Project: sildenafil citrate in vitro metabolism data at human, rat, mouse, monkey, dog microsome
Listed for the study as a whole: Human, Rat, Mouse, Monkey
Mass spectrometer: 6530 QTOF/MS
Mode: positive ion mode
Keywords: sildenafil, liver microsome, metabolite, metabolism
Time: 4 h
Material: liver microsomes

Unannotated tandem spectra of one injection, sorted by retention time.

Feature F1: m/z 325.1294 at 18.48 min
116.999	14
117.909	13
124.841	8
125.940	12
134.955	12
134.991	8
136.933	32
137.920	8
139.981	20
144.973	12
148.936	20
149.120	23
152.069	8
152.135	15
156.955	19
158.870	41
173.066	47
180.936	25
184.897	48
186.920	19
187.904	32
196.969	30
200.026	19
202.907	96
209.016	19
213.911	40
220.924	100
221.032	9
263.968	9
271.024	8
307.046	27

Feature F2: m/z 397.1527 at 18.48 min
105.108	6
109.959	40
115.075	100
122.960	5
124.055	47
142.838	5
150.063	31
159.007	8
179.933	9
183.085	5
184.931	5
190.933	16
197.943	13
200.236	7
214.857	17
222.174	7
222.977	5
226.857	7
239.919	5
241.891	34
254.849	12
260.863	52
264.880	40
267.852	55
273.840	10
283.828	5
297.097	15
306.912	38
321.966	6
339.190	5

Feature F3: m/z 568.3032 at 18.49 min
113.066	100
125.963	24
127.924	14
148.085	12
154.047	70
156.813	12
169.082	26
171.063	16
186.043	34
187.031	11
192.156	9
215.895	8
218.935	9
241.932	10
259.908	8
279.165	12
308.982	26
325.777	8
330.944	41
339.789	10
346.803	28
349.059	13
354.778	17
377.127	77
394.391	10
432.139	43
436.762	10
517.909	25
522.029	18
522.761	17
532.312	11
540.885	8
545.947	8
562.764	8

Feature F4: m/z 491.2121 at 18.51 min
100.093	14
161.059	2
166.101	8
227.110	4
254.080	3
255.120	4
267.105	2
269.140	4
283.122	50
284.126	24
285.135	2
296.127	4
297.142	9
298.139	3
299.110	4
310.143	4
311.155	43
312.160	100
313.161	27
314.159	2
325.167	6
326.173	5
327.176	4
331.091	6
361.121	3
377.130	18
378.127	7
379.137	2
381.210	3
392.151	2
393.128	3
404.141	58
405.142	18
406.146	5
491.214	4

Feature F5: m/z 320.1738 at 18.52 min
100.047	39
101.052	10
102.010	9
102.947	31
107.048	56
108.963	43
116.000	8
125.057	56
127.081	18
129.045	9
140.922	11
142.951	15
156.980	8
159.977	22
162.923	42
162.964	11
172.935	19
174.165	38
183.905	38
184.910	95
185.071	13
186.109	36
189.013	7
200.927	100
202.028	33
203.029	17
215.855	14
235.844	27
262.099	12

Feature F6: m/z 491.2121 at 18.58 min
100.096	18
166.100	3
238.093	3
254.078	4
255.118	3
256.100	3
267.127	3
269.143	2
278.108	2
282.109	6
283.121	39
284.127	16
285.134	4
296.127	2
297.140	9
299.114	4
311.153	40
312.160	100
313.164	19
325.171	4
326.177	7
327.179	3
331.087	5
332.089	2
349.099	2
365.095	2
377.133	22
378.137	6
381.207	3
391.148	2
404.143	53
405.147	14
406.140	7

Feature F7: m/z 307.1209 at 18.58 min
101.040	6
102.941	11
103.053	11
105.035	11
105.063	4
115.052	5
116.059	3
118.042	14
119.048	14
129.028	4
130.040	6
133.021	4
133.066	45
133.999	6
136.055	5
146.036	25
149.017	3
151.966	4
152.871	4
155.912	5
157.036	6
161.065	67
162.063	7
171.045	4
173.805	3
174.031	16
184.895	4
188.927	5
189.057	46
199.043	8
202.027	57
202.910	17
216.125	5
217.052	100
218.056	7
242.041	5

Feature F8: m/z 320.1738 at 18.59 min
100.048	100
100.916	20
100.946	7
114.982	7
121.068	8
130.955	20
144.917	73
144.982	4
145.064	4
149.059	15
149.921	33
156.960	28
159.031	11
160.913	15
165.886	5
170.117	4
171.874	12
181.236	4
184.006	8
184.901	9
188.873	42
189.055	7
189.991	5
194.875	8
196.800	5
199.899	7
201.921	18
202.912	14
205.053	40
230.888	11
234.074	6
253.133	5
269.869	7
280.113	4
283.769	12

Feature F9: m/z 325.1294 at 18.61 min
104.951	32
108.880	8
140.948	9
147.064	29
154.871	34
156.877	13
157.874	11
162.916	56
168.894	21
168.975	8
174.962	19
175.139	7
178.907	30
182.931	8
184.901	54
187.934	11
196.921	29
196.969	23
202.907	88
204.892	34
219.944	15
220.920	100
222.918	13
240.747	9
258.844	28
262.883	12
264.895	16
282.807	10
310.097	15
311.100	28

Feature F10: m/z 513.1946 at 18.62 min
100.052	13
101.057	16
107.046	20
120.090	5
125.099	18
137.070	31
163.106	9
170.927	12
179.107	41
219.772	7
268.167	5
271.779	6
275.059	6
310.864	6
319.117	24
319.685	4
319.983	5
320.122	47
334.145	100
334.890	5
334.932	4
335.142	57
336.160	7
343.320	20
346.160	4
348.155	40
350.875	8
358.157	7
361.152	9
367.821	5
388.028	10
397.845	15
426.127	18
438.502	7
440.851	5
444.190	13

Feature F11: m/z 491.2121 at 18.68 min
100.096	26
116.094	5
166.094	3
253.101	2
254.095	5
255.136	2
282.114	4
283.122	47
284.128	17
285.133	4
293.135	2
297.135	9
298.150	3
299.124	8
310.145	5
311.152	42
312.160	100
313.162	25
325.176	5
326.170	9
331.089	6
345.102	3
349.097	2
350.061	2
365.086	4
377.130	19
378.137	6
393.133	3
404.141	65
405.149	7
406.145	6
407.152	2
491.218	4

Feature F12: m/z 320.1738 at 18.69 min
100.049	100
101.050	24
111.002	7
111.997	11
114.960	11
121.075	10
125.063	12
140.957	8
140.983	5
148.905	8
154.961	7
157.961	14
159.035	3
160.908	17
161.063	23
165.068	13
174.912	9
176.964	28
177.050	24
180.913	5
184.783	5
184.896	6
188.903	10
189.057	4
196.967	10
201.790	3
201.927	20
202.915	42
205.841	5
215.039	7
218.116	13
226.869	5
235.122	3
286.083	5
318.065	22

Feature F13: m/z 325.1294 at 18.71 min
101.012	13
117.069	8
126.978	29
128.866	8
135.036	17
135.087	38
136.063	12
137.922	12
142.958	6
147.066	13
149.149	8
152.950	11
164.003	13
171.864	29
172.116	13
175.075	8
178.114	5
184.903	20
192.882	14
196.960	14
197.201	10
202.914	100
206.885	13
219.881	35
220.924	27
222.942	24
231.804	12
250.873	7
256.843	5
275.184	8

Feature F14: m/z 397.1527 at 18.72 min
105.068	80
116.944	14
132.068	36
132.914	15
134.925	22
154.894	42
160.902	32
160.968	65
176.907	29
178.953	29
181.053	29
214.975	15
215.099	27
216.906	16
220.973	16
223.031	100
225.073	36
234.946	16
241.914	57
243.088	18
245.189	36
245.737	21
257.909	21
267.791	26
268.902	68
276.928	52
280.084	18
280.157	18
320.379	17
322.858	67
325.138	20
345.308	14
372.294	18
380.210	15

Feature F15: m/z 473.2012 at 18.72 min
100.103	58
100.132	12
101.110	44
103.033	39
127.020	23
135.076	20
136.063	56
142.935	18
169.889	34
171.992	11
173.070	19
213.107	13
256.105	17
279.127	17
281.101	14
281.339	11
283.124	100
284.123	51
285.126	21
290.895	11
297.145	36
300.848	20
305.901	13
306.904	19
310.846	39
311.078	19
311.154	76
312.161	79
312.280	11
320.827	13
331.089	73
332.096	38
343.274	23
359.136	28
377.911	12
404.085	25

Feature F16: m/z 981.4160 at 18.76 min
100.100	5
110.069	2
311.157	3
312.150	6
377.128	2
404.131	4
473.205	4
491.209	100
492.214	24
493.194	11
855.707	2

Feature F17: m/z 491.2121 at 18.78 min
100.097	20
101.069	3
105.071	2
137.059	3
148.060	2
166.096	5
199.091	2
213.078	3
255.127	5
278.119	4
281.115	5
282.117	4
283.120	40
284.131	12
285.126	3
295.115	4
297.137	8
310.138	4
311.153	33
312.160	100
313.161	18
314.155	3
325.165	5
326.174	7
331.089	3
349.107	3
365.098	3
377.131	27
380.190	4
382.211	2
393.127	8
404.140	45
405.146	13
406.134	2
407.139	2
491.206	4

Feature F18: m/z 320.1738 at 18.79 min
100.050	100
101.050	44
109.969	60
110.974	65
113.006	37
123.076	47
125.062	31
134.899	13
134.971	38
140.961	61
142.955	32
144.920	41
148.069	32
158.949	14
159.056	19
161.879	14
162.941	18
168.964	22
182.913	33
184.896	50
186.024	23
186.912	57
187.908	43
188.925	29
189.044	10
190.948	25
191.043	42
193.892	34
193.936	11
202.913	50
203.194	11
244.873	74
257.093	13
261.900	17
261.940	13
316.777	32

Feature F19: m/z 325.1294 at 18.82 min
102.855	6
107.033	87
112.077	7
127.882	27
132.966	20
137.961	81
144.973	49
154.028	12
171.872	43
171.987	7
176.903	23
184.853	7
184.904	82
185.135	32
190.933	29
202.908	100
203.097	6
204.911	40
217.074	27
220.918	50
296.839	8

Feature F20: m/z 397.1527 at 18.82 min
101.086	15
108.063	100
119.087	76
119.149	8
123.932	19
136.062	7
162.068	26
162.104	8
181.815	11
184.904	38
185.938	12
209.139	32
215.876	11
232.864	21
260.097	10
262.844	42
262.913	8
270.153	27
270.200	11
272.900	10
280.814	8
298.874	9
300.693	13
305.781	11
348.968	9
363.163	24
386.374	11

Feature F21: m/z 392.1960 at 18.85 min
100.048	100
100.101	5
122.072	29
127.080	21
136.061	69
136.120	7
137.924	30
146.105	5
147.122	6
152.907	27
169.220	5
184.994	7
188.010	4
198.937	22
202.249	4
204.123	16
210.044	18
214.041	27
214.260	5
218.936	23
219.872	29
232.891	17
238.919	4
242.891	29
253.232	4
261.897	17
273.887	11
273.916	7
282.883	9
291.745	8
292.866	7
312.166	7
316.270	4
325.279	4
364.774	4
375.082	4

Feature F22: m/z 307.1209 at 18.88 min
102.047	8
103.052	5
105.073	4
114.960	4
115.051	12
116.971	7
118.039	17
122.940	5
131.047	5
133.070	22
134.002	9
135.001	4
144.938	7
146.038	39
156.954	2
159.982	2
160.053	5
160.929	5
161.060	59
162.061	5
171.039	5
172.931	4
173.065	2
174.031	12
174.931	3
184.899	2
189.055	32
202.027	64
202.908	5
203.034	4
204.030	3
207.989	3
214.058	8
217.051	100
218.056	25
229.049	14

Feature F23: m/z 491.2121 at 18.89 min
100.099	34
102.053	5
111.079	6
114.092	8
136.119	10
239.090	5
241.116	9
253.068	8
255.136	10
257.014	7
268.138	5
282.117	18
283.120	38
284.127	30
285.124	11
288.935	6
293.136	5
297.137	6
298.134	8
299.122	6
311.155	56
312.158	100
313.160	18
314.154	9
326.168	11
331.088	11
332.089	12
343.100	12
350.102	5
377.136	10
378.137	7
404.137	82
405.140	23
409.230	6
418.842	6
420.171	6

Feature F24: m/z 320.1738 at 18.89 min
100.049	32
101.069	23
119.004	9
119.162	9
121.070	10
121.934	9
122.943	13
130.961	29
132.932	29
133.017	10
139.103	8
140.959	94
140.990	18
143.917	84
158.910	27
160.963	76
161.064	39
172.932	26
175.030	100
182.959	62
184.897	38
196.973	49
198.923	36
199.835	17
202.910	57
224.874	28
231.023	12
233.041	43
276.946	8
285.786	9
301.901	8
310.074	9

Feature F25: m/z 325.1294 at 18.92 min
105.003	11
105.032	4
108.968	25
112.990	14
117.011	8
119.084	18
127.034	9
128.956	4
143.035	21
152.997	15
155.877	5
167.966	7
169.865	9
170.085	6
171.860	10
182.934	21
185.129	7
200.250	13
202.912	100
204.900	21
210.869	10
210.905	4
219.889	9
220.915	31
223.971	15
224.990	4
225.900	11
232.870	8
244.881	6
254.912	4
260.166	4
279.202	5
304.252	4
310.373	4
314.153	4

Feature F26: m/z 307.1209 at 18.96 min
103.052	4
105.036	8
105.068	7
115.051	4
118.045	25
119.040	14
128.063	4
133.063	54
134.004	6
134.072	6
146.034	29
146.925	5
147.035	4
147.106	3
148.047	4
156.951	4
157.026	5
161.060	68
162.062	11
164.868	5
172.935	6
174.031	28
177.954	6
184.892	7
185.033	7
186.068	9
189.055	15
190.058	7
202.026	53
202.907	16
203.030	7
215.070	5
217.050	100
218.054	23
219.057	5
229.048	4

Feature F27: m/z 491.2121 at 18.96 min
100.098	100
102.906	9
121.065	30
184.109	6
227.101	8
238.081	10
253.067	49
254.070	6
260.903	17
268.085	8
282.107	9
283.123	67
283.314	10
284.133	29
284.238	10
285.007	6
297.138	24
298.135	11
300.119	38
309.137	6
309.920	9
311.153	72
312.158	74
313.160	11
313.983	8
314.157	13
319.115	23
326.167	11
335.042	9
348.823	16
352.845	30
377.118	16
393.132	14
404.156	44
405.135	9
406.136	7

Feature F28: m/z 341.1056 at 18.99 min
101.985	17
121.067	8
122.995	21
125.947	39
136.060	21
140.913	50
141.917	14
148.951	21
165.072	19
166.893	17
168.961	21
172.108	5
177.012	56
178.952	42
187.904	8
196.975	18
202.911	100
204.087	7
204.920	15
206.012	16
217.071	16
219.132	50
220.920	75
231.947	5
233.072	30
242.905	13
245.924	33
249.909	20
249.944	9
253.074	15
253.113	8
280.908	16
282.196	5
303.947	7

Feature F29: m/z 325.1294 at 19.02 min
101.022	5
122.961	24
129.017	11
134.919	29
144.946	13
144.977	5
148.969	8
152.928	38
154.964	16
154.992	12
163.919	17
164.913	5
170.868	5
176.963	20
178.101	8
184.901	11
184.938	5
185.182	5
190.955	14
202.912	100
203.026	5
203.175	6
220.919	69
233.137	9
233.946	13
255.830	6
262.886	18
262.947	14
273.009	16
291.108	17
292.085	5
309.046	4

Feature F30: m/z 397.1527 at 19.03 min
101.939	11
109.056	37
114.955	59
120.123	9
121.061	22
122.073	62
126.975	18
135.043	21
161.099	8
179.070	10
194.951	10
195.872	25
198.885	31
198.970	100
205.831	10
213.939	39
214.923	9
218.937	21
223.069	42
223.960	53
244.875	43
245.799	18
247.878	32
251.736	9
258.862	37
262.869	9
262.914	18
270.867	10
278.907	14
302.987	20
309.012	47
310.343	8
323.118	10
346.660	8
375.947	9
385.690	10

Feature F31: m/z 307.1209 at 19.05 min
101.057	12
102.046	4
105.072	8
118.042	24
119.051	4
122.949	5
128.026	10
128.948	13
131.958	4
133.028	12
133.068	31
134.077	4
135.008	11
144.919	5
146.039	39
147.040	15
148.041	4
160.057	12
161.061	51
162.065	29
168.907	3
172.935	4
174.031	25
177.888	3
186.069	4
186.909	5
189.055	22
190.062	10
190.941	8
202.031	23
202.913	14
203.031	13
217.051	100
218.054	30
220.923	3
274.847	8

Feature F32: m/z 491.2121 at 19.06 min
101.067	15
113.074	6
129.913	5
129.939	7
151.115	20
151.149	6
169.104	9
184.050	14
225.087	17
231.785	5
239.997	6
240.101	15
268.149	21
277.182	18
283.127	53
284.128	40
285.049	11
285.119	6
286.151	23
292.131	23
299.122	16
303.082	18
310.890	7
311.151	10
312.155	100
313.164	19
314.351	6
316.790	6
332.104	7
336.144	5
365.085	18
377.145	14
382.866	13
404.155	36
405.147	32
405.215	8

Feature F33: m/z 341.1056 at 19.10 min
100.931	14
101.023	46
108.956	24
114.918	34
123.084	33
143.095	20
144.923	19
146.965	8
156.957	11
157.910	19
182.913	33
184.133	9
184.891	33
185.063	7
194.175	7
202.907	100
203.768	34
218.897	10
220.916	37
222.132	8
222.271	14
226.905	41
236.894	22
250.019	6
261.037	48
277.261	8
286.774	14
306.272	8

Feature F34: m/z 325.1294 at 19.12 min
105.963	9
122.948	58
126.937	5
127.875	28
139.921	100
140.062	5
140.913	8
142.914	39
146.939	18
154.980	11
159.113	46
160.895	14
171.860	23
172.858	17
183.153	4
184.073	42
186.913	5
202.908	38
203.179	4
203.911	22
211.069	22
214.853	6
220.886	16
254.913	6
262.888	6
310.756	17

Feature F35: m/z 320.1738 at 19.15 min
100.048	100
100.093	7
102.999	9
103.950	7
118.042	6
120.964	7
121.069	51
125.023	29
132.021	9
132.057	48
140.917	22
140.969	24
141.013	35
142.928	27
144.920	52
151.856	8
160.919	26
164.931	29
164.975	20
169.076	26
182.906	25
198.069	29
198.931	30
202.918	32
211.147	20
232.877	8
239.120	7
258.163	6
269.866	7
280.014	6
306.192	8

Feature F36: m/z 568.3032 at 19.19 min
100.051	100
102.052	34
137.098	20
143.071	18
159.072	16
164.077	9
173.181	7
178.069	8
183.083	38
184.138	14
186.961	10
190.941	14
207.092	7
214.888	8
215.110	28
216.097	10
217.980	14
255.725	10
260.773	9
295.831	27
307.897	10
318.677	8
323.684	10
340.861	20
344.821	7
368.061	18
371.885	7
406.394	9
410.132	8
418.814	14
424.210	25
446.990	15
447.398	8
454.952	8
473.330	15
497.670	9

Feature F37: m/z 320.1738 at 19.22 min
100.046	100
101.066	69
102.943	48
102.997	14
104.940	21
108.085	9
109.102	30
113.101	13
128.994	53
135.004	16
140.962	22
143.974	44
148.964	23
149.019	27
152.946	8
155.011	8
156.952	42
168.901	19
170.936	23
172.072	12
177.014	13
177.057	13
180.977	40
184.901	7
187.111	7
193.051	60
194.871	23
196.959	13
202.918	79
207.091	9
214.879	10
218.885	19
248.144	9
253.223	8
302.958	13
308.771	10

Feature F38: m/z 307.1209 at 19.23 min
101.054	8
103.057	14
106.078	5
115.050	9
116.963	3
118.045	22
120.952	11
122.064	8
128.940	8
129.029	10
131.050	9
131.952	3
133.064	32
135.042	3
145.026	5
146.037	33
147.037	9
159.038	5
160.962	5
161.062	57
162.065	12
163.043	6
174.034	22
175.027	13
176.958	4
184.906	3
187.036	6
189.057	20
190.053	3
202.027	72
202.903	5
203.031	19
217.052	100
218.058	8
224.082	3
229.051	13

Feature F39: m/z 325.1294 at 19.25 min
116.025	20
122.942	64
124.955	14
129.976	38
135.917	8
137.042	9
141.922	20
146.963	7
149.050	9
150.951	30
154.870	16
162.050	29
163.939	14
174.876	62
180.896	18
183.145	5
184.902	20
198.927	5
202.911	100
203.956	19
211.860	5
213.077	35
220.916	93
255.959	27
256.077	7
262.957	5
271.106	18
282.778	5
305.952	6

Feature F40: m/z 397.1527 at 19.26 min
109.103	18
110.980	32
123.953	20
126.060	17
136.067	32
157.946	10
162.965	12
173.159	13
178.875	100
198.964	14
199.783	11
203.055	34
204.905	43
206.948	11
209.914	24
216.908	41
216.992	14
220.915	75
221.799	10
221.852	16
227.123	15
231.093	79
231.865	15
238.934	21
240.888	51
257.263	23
262.888	58
269.292	9
280.880	36
285.121	26
292.851	32
311.780	60
311.827	16
325.152	62
346.311	10
385.172	11
